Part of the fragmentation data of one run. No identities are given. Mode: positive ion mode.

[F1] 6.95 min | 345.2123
<m_z>111.9848 120.0436 130.0640 130.0843 191.0846 216.1390 218.0962 218.1538 219.1038 220.1128 234.1157 235.1178 299.2137 303.1861</m_z>
<y>6 31 6 6 6 9 16 9 18 8 100 11 8 18</y>

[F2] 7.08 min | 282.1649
<m_z>120.0801 121.0835 166.0859 190.0762 191.0849 192.0940 193.0959 202.0779 203.0858 204.0934 205.1025 219.0805 220.0879 221.0914</m_z>
<y>100 8 10 6 28 49 11 12 19 6 8 7 50 11</y>

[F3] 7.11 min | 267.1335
<m_z>134.9552 147.0441 155.0886 156.0878 164.1068 167.0853 178.0789 179.0862 197.0955 207.0802 223.0730 224.0829 225.0913 226.0916</m_z>
<y>21 60 28 22 23 23 29 36 25 100 21 95 98 31</y>

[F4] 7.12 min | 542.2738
<m_z>116.0701 136.0748 183.1484 213.0874 217.1338 229.1554 312.1545 326.2085 337.2225 420.2200 437.2097 475.2184 485.7365 486.2380</m_z>
<y>100 44 39 13 12 29 14 15 34 12 21 13 14 12</y>

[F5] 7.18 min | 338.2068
<m_z>117.0696 123.0420 134.9553 161.0596 165.0902 200.0470 201.0924 225.0899 230.1314 237.0930 251.1055 265.1194 279.1382 321.1879</m_z>
<y>63 47 78 31 33 28 36 38 30 45 29 33 100 45</y>

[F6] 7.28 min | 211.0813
<m_z>98.0590 115.0531 139.0536 140.0498 142.0649 154.0730 166.0657 167.0605 168.0674 169.0760 170.0783 192.0679 193.0760 194.0793</m_z>
<y>14 39 5 18 8 4 8 29 15 100 11 12 89 10</y>

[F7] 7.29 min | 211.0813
<m_z>98.0590 115.0541 140.0495 140.1422 142.0650 154.0725 166.0646 167.0606 168.0673 169.0758 170.0785 192.0690 193.0761 194.0794</m_z>
<y>9 26 14 5 7 6 6 22 20 100 9 13 81 12</y>

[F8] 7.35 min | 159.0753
<m_z>102.0450 115.0535 116.0580 117.0692 126.0446 127.0531 128.0613 129.0674 145.0633 155.0598 156.0642 157.0646</m_z>
<y>11 20 3 9 5 17 100 22 5 18 5 3</y>

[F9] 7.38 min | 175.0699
<m_z>102.0450 103.0527 107.0486 115.0533 116.0584 117.0691 126.0455 127.0535 128.0613 129.0683 130.0728 145.0640 155.0600 157.0644</m_z>
<y>4 2 3 23 2 27 3 12 100 34 4 3 20 8</y>

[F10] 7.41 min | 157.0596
<m_z>102.0456 105.0442 115.0541 126.0467 127.0532 128.0613 129.0426 129.0666 130.0706 145.0645 155.0602</m_z>
<y>9 2 4 3 15 100 2 13 3 4 18</y>

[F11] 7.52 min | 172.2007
<m_z>95.9610 107.0003 108.9936 115.0532 116.0556 117.0280 117.0702 126.0440 127.0532 128.0625 129.0681 131.0024 137.9360 157.0603</m_z>
<y>16 48 21 47 31 39 50 14 74 72 100 21 23 25</y>

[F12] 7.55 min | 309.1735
<m_z>114.9865 136.9734 154.9851 155.0416 174.8987 216.0430 221.0719 222.0799 243.1117 250.0749 251.0816 292.1539 293.1272 309.1754</m_z>
<y>20 64 23 100 24 18 24 20 19 30 23 30 79 47</y>

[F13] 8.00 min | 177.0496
<m_z>100.9418 101.0025 104.0600 106.9991 107.0484 115.0539 116.0047 120.0785 121.0283 122.0306 125.9618 127.0536 135.0889 149.0231</m_z>
<y>6 37 6 8 8 10 8 7 66 9 8 8 10 100</y>

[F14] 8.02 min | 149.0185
<m_z>99.9980 100.9995 102.0432 102.9857 103.0537 104.0573 105.0448 106.0607 121.0361 121.0737 129.0454 131.0484 134.0938 135.0283</m_z>
<y>15 20 12 12 100 18 22 14 16 14 14 26 27 13</y>

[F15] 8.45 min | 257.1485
<m_z>105.0690 111.0431 115.0535 117.0689 118.0728 127.0744 129.0693 131.0489 133.0646 141.0699 153.0907 157.0644 169.1011 171.0808</m_z>
<y>15 54 58 100 8 9 20 9 7 9 13 18 10 18</y>

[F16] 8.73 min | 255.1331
<m_z>103.0540 107.0480 115.0536 117.0696 128.0619 135.0432 152.0622 165.0696 166.0767 167.0853 177.0700 195.0808 211.0747 213.0906</m_z>
<y>21 86 17 21 16 100 40 60 20 46 28 20 15 78</y>

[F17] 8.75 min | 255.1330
<m_z>103.0532 107.0482 128.0609 135.0436 141.0693 152.0615 165.0700 166.0766 167.0853 176.0621 177.0694 195.0798 213.0910 214.0944</m_z>
<y>25 89 9 100 11 59 45 20 45 17 28 23 97 14</y>

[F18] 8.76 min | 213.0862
<m_z>98.0592 103.0520 107.0484 115.0519 128.0608 135.0437 141.0705 152.0616 154.0728 165.0694 166.0761 167.0843 176.0610 194.0713</m_z>
<y>31 21 100 12 25 27 10 55 20 76 24 10 27 10</y>

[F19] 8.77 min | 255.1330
<m_z>103.0531 107.0481 123.0434 135.0435 136.0469 152.0616 165.0699 166.0766 167.0853 176.0620 177.0695 195.0803 213.0909 214.0943</m_z>
<y>17 82 11 86 8 41 35 16 36 10 24 21 100 14</y>

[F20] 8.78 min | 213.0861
<m_z>98.0594 103.0533 107.0484 121.0269 128.0609 135.0431 141.0707 151.0526 152.0620 165.0694 166.0757 167.0846 176.0624 177.0706</m_z>
<y>11 33 100 13 17 30 11 12 68 70 21 26 15 20</y>

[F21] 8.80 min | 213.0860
<m_z>98.0587 103.0532 107.0482 128.0615 135.0434 141.0702 151.0532 152.0614 153.0647 165.0699 166.0756 167.0857 176.0613 177.0691</m_z>
<y>12 23 100 20 54 11 12 52 12 61 14 20 14 18</y>

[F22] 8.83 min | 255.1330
<m_z>103.0531 107.0481 123.0431 135.0434 136.0469 152.0615 165.0697 166.0765 167.0854 176.0621 177.0694 195.0803 213.0907 214.0943</m_z>
<y>17 69 9 87 7 34 29 12 33 8 19 20 100 13</y>

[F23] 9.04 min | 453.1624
<m_z>101.0044 103.0724 119.0850 141.0734 199.0517 225.0742 225.1588 255.0145 259.1240 270.1742 284.0914 353.0695 354.1773 453.1675</m_z>
<y>11 10 16 9 10 10 12 10 9 12 10 10 9 100</y>

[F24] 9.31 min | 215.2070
<m_z>98.0597 123.9343 134.9571 135.9547 138.1266 139.0006 145.9592 154.0768 158.0241 159.1043 169.0887 172.2074 183.1485 215.2109</m_z>
<y>34 10 21 12 21 16 12 14 11 14 12 17 13 100</y>

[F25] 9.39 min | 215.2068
<m_z>98.0574 104.0877 111.0964 120.0675 123.0130 126.0814 129.0049 134.9557 142.0665 148.9203 165.0918 172.2052 191.0863 211.1438</m_z>
<y>38 17 21 21 19 19 18 19 16 17 20 100 30 27</y>

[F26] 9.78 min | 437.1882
<m_z>95.0835 97.1003 99.1153 103.0732 109.1018 143.1165 171.1120 243.2325 268.2644 269.2661 299.2577 300.2610 303.1185 437.1933</m_z>
<y>4 3 2 3 3 2 2 8 6 3 100 21 6 58</y>

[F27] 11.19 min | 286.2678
<m_z>95.0841 109.1002 123.1157 152.9469 177.1576 180.0810 181.0859 193.0920 198.1313 243.0485 268.2639 269.2481 271.1257 272.1294</m_z>
<y>39 21 7 8 5 100 22 8 5 13 17 19 7 5</y>

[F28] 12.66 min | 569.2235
<m_z>107.9657 120.0826 162.0600 171.9936 175.0339 203.0922 209.1857 226.9524 247.0408 252.1404 299.2058 505.7226 530.3290 569.2303</m_z>
<y>1 1 1 1 7 1 1 2 1 2 1 3 1 100</y>

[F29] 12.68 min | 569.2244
<m_z>158.9623 162.9051 175.0326 184.8879 226.9539 286.1064 312.0124 321.0529 327.1975 396.2554 414.9826 425.1039 429.1538 569.2303</m_z>
<y>2 1 4 3 1 1 1 1 1 1 1 2 1 100</y>

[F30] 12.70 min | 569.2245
<m_z>135.0562 147.1106 158.9646 162.9063 175.0347 178.1111 205.0205 226.9533 269.8385 399.1006 401.0370 427.3065 543.3412 569.2286</m_z>
<y>1 1 1 2 3 1 1 1 1 1 1 1 1 100</y>

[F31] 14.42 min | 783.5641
<m_z>301.1410 393.2969 394.3003 395.3037 413.2654 414.2693</m_z>
<y>4 100 23 3 55 13</y>

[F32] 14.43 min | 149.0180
<m_z>95.0470 103.0534 104.0473 105.9495 106.8973 109.0826 120.0792 121.0280 121.0980 123.0532 134.0963 135.1031 136.1036 149.0207</m_z>
<y>13 22 11 13 9 10 55 46 19 12 76 100 17 22</y>

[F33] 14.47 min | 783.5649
<m_z>301.1404 393.2968 394.3004 395.3044 413.2660 414.2695</m_z>
<y>4 100 24 3 57 14</y>

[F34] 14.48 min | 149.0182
<m_z>103.0519 108.0788 120.0788 121.0265 121.0760 121.0893 122.0935 123.9617 125.9866 131.9605 133.9582 134.0963 134.1366 135.1025</m_z>
<y>10 11 21 16 18 8 8 11 8 10 11 33 7 100</y>

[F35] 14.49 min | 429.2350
<m_z>158.9641 164.9853 167.1080 179.0004 180.0013 180.9787 194.9947 197.0103 226.9511 247.0640 263.0574 347.1517 426.3160 427.2531</m_z>
<y>100 30 8 65 13 7 22 12 53 18 8 8 10 25</y>

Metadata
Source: Photorhabdus or Xenorhabdus
MS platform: impact
Preparation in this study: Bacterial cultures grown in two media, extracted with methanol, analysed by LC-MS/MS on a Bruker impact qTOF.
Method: Bruker impact qTOF LC-MS/MS
Extract: methanol
Material: bacterial culture extract
Dataset: PhotoXeno Thai screen
Tags: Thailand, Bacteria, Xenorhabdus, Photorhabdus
